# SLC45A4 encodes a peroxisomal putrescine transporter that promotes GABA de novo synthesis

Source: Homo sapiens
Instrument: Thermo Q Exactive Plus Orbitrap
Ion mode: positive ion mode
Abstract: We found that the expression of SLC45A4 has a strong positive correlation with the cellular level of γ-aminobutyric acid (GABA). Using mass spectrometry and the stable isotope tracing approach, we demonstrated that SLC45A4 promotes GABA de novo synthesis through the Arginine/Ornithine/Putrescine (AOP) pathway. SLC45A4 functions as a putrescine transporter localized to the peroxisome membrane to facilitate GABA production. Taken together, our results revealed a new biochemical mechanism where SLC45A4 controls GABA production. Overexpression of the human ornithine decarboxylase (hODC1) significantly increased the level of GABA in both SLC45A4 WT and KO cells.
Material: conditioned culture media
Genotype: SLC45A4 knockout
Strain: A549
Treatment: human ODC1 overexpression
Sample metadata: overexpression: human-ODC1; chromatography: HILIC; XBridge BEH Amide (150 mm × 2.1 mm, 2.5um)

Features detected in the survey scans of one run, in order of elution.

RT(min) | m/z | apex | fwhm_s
2.92 | 139.050 | 2.1e5 | 19
2.92 | 163.983 | 4.0e4 | 20
2.93 | 366.139 | 4.2e4 | 41
2.94 | 121.040 | 8.0e4 | 15
2.99 | 242.100 | 4.9e4 | 62
3.00 | 127.073 | 6.4e4 | 10
3.05 | 80.948 | 1.9e5 | 10
3.05 | 246.170 | 1.2e5 | 14
3.05 | 214.943 | 6.7e4 | 6
3.06 | 82.945 | 7.2e4 | 8
3.07 | 187.058 | 5.1e4 | 7
3.07 | 208.118 | 5.1e4 | 15
3.08 | 129.077 | 2.1e5 | 8
3.08 | 156.984 | 1.3e5 | 35
3.08 | 216.940 | 4.4e4 | 7
3.08 | 156.088 | 4.9e4 | 70
3.09 | 233.099 | 6.2e4 | 9
3.09 | 115.062 | 4.1e4 | 47
3.10 | 198.011 | 1.4e5 | 35
3.10 | 344.207 | 4.0e4 | 14
3.10 | 241.094 | 6.0e4 | 8
3.11 | 144.040 | 1.9e5 | 12
3.11 | 198.062 | 5.9e4 | 4
3.11 | 716.024 | 6.7e4 | 8
3.11 | 540.330 | 4.5e4 | 19
3.11 | 214.036 | 4.4e4 | 6
3.12 | 528.180 | 7.2e4 | 6
3.14 | 597.912 | 3.0e5 | 2
3.14 | 614.939 | 2.7e5 | 4
3.14 | 595.934 | 2.0e5 | 2
3.14 | 570.939 | 1.7e5 | 5
3.14 | 215.983 | 9.9e4 | 43
3.14 | 619.882 | 6.6e4 | 5
3.14 | 612.942 | 4.6e4 | 7
3.17 | 579.908 | 2.8e5 | 5
3.17 | 576.910 | 2.6e5 | 5
3.17 | 588.958 | 1.9e5 | 5
3.17 | 573.911 | 4.6e4 | 4
3.17 | 512.895 | 4.4e4 | 4
3.17 | 501.054 | 4.3e4 | 13
3.18 | 174.957 | 7.6e4 | 37
3.18 | 499.057 | 5.0e4 | 20
3.18 | 211.118 | 6.5e4 | 11
3.19 | 217.979 | 5.7e4 | 38
3.21 | 707.075 | 9.4e4 | 23
3.21 | 446.054 | 8.7e4 | 21
3.21 | 553.059 | 7.8e4 | 17
3.21 | 554.057 | 7.0e4 | 18
3.21 | 719.058 | 1.6e5 | 23
3.22 | 714.064 | 1.2e5 | 19
3.22 | 552.060 | 7.0e4 | 18
3.22 | 393.050 | 4.2e4 | 20
3.23 | 448.051 | 6.2e4 | 21
3.23 | 555.055 | 4.5e4 | 16
3.24 | 338.050 | 1.6e5 | 22
3.25 | 551.061 | 5.1e4 | 18
3.27 | 220.118 | 4.0e4 | 85
3.28 | 252.171 | 4.2e4 | 20
3.29 | 177.044 | 4.9e4 | 19
3.30 | 710.070 | 5.3e4 | 19
3.30 | 342.044 | 4.9e4 | 21
3.30 | 391.053 | 4.3e4 | 20
3.30 | 305.157 | 4.3e4 | 22
3.30 | 712.067 | 1.1e5 | 19
3.30 | 444.057 | 7.7e4 | 22
3.30 | 716.061 | 6.8e4 | 20
3.31 | 340.047 | 1.2e5 | 23
3.31 | 721.054 | 6.0e4 | 23
3.32 | 150.113 | 1.2e5 | 33
3.35 | 179.041 | 4.4e4 | 17
3.38 | 336.053 | 7.4e4 | 23
3.39 | 210.079 | 1.4e5 | 17
3.39 | 141.041 | 1.6e5 | 25
3.42 | 138.030 | 2.0e5 | 26
3.42 | 184.035 | 4.4e4 | 12
3.42 | 130.061 | 4.5e4 | 38
3.43 | 323.197 | 4.3e4 | 59
3.44 | 116.046 | 9.7e4 | 13
3.44 | 718.022 | 9.1e4 | 13
3.44 | 250.057 | 8.8e4 | 12
3.44 | 256.263 | 5.5e4 | 34
3.44 | 722.016 | 4.7e4 | 13
3.44 | 243.082 | 4.0e4 | 43
3.44 | 198.062 | 6.6e4 | 10
3.44 | 344.207 | 4.5e4 | 10
3.44 | 251.041 | 4.3e4 | 23
3.45 | 113.046 | 8.7e4 | 14
3.45 | 158.056 | 7.0e4 | 12
3.45 | 232.047 | 6.9e4 | 31
3.45 | 118.061 | 5.7e4 | 10
3.45 | 214.036 | 4.8e4 | 11
3.45 | 249.073 | 1.4e5 | 10
3.45 | 221.078 | 1.3e5 | 9
3.45 | 720.019 | 6.7e4 | 17
3.45 | 223.046 | 5.2e4 | 24
3.45 | 222.112 | 4.4e4 | 40
3.45 | 146.060 | 4.2e4 | 3
3.46 | 182.067 | 8.6e4 | 22
3.46 | 140.045 | 7.1e4 | 14
3.47 | 156.040 | 1.3e5 | 31
